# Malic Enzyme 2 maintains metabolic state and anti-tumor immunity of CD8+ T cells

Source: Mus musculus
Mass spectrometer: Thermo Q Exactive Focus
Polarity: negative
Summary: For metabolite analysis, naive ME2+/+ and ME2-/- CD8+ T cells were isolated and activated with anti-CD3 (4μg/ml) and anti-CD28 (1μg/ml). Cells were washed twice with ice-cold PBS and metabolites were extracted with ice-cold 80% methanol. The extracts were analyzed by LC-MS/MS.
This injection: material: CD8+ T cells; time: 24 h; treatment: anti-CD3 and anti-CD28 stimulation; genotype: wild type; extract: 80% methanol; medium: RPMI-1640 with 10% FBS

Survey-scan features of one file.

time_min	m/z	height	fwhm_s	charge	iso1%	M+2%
3.58	270.798	6.3e5	9	-	-	-
3.58	192.067	4.0e5	13	-	-	-
3.58	150.887	3.1e5	18	-	-	-
3.58	208.846	2.8e5	13	-	-	-
3.58	178.051	2.8e5	21	-	-	-
3.58	272.795	2.2e5	9	-	-	-
3.58	212.840	2.1e5	11	-	-	-
3.58	326.760	1.9e5	9	-	-	-
3.58	171.889	1.7e5	10	-	-	-
3.58	286.772	1.6e5	10	-	-	-
3.58	176.039	1.6e5	15	-	-	-
3.58	444.675	1.5e5	9	-	-	-
3.58	282.778	1.4e5	10	-	-	-
3.58	330.919	1.3e5	12	-	-	-
3.58	173.005	1.3e5	20	-	-	-
3.60	530.111	1.1e6	13	1	23	12
3.60	210.843	3.7e5	11	-	-	-
3.60	229.135	1.8e5	14	-	-	-
3.60	250.982	1.7e5	8	-	-	-
3.60	132.057	1.5e5	9	-	-	-
3.60	157.908	1.3e5	11	-	-	-
3.60	276.932	1.3e5	18	-	-	-
3.60	154.881	1.3e5	18	-	-	-
3.61	152.884	3.3e5	16	-	-	-
3.61	343.090	1.5e5	12	-	-	-
3.63	146.867	2.6e5	14	-	-	-
3.64	114.936	9.3e5	7	-	-	-
3.64	144.870	2.5e5	14	-	-	-
3.64	155.911	1.6e5	11	-	-	-
3.69	108.902	3.7e5	12	-	-	-
3.69	72.943	3.2e5	7	-	-	-
3.74	208.935	2.1e5	30	-	-	-
3.75	73.030	9.3e5	6	-	-	-
3.78	106.041	8.5e5	4	-	-	-
3.89	816.533	2.3e5	7	1	44	33
4.21	311.169	3.4e5	263	-	-	-
4.21	248.080	2.6e5	21	2	42	-
4.26	276.800	1.4e5	12	-	-	-
4.30	106.041	9.6e5	4	-	-	-
4.30	746.515	2.2e5	18	-	-	-
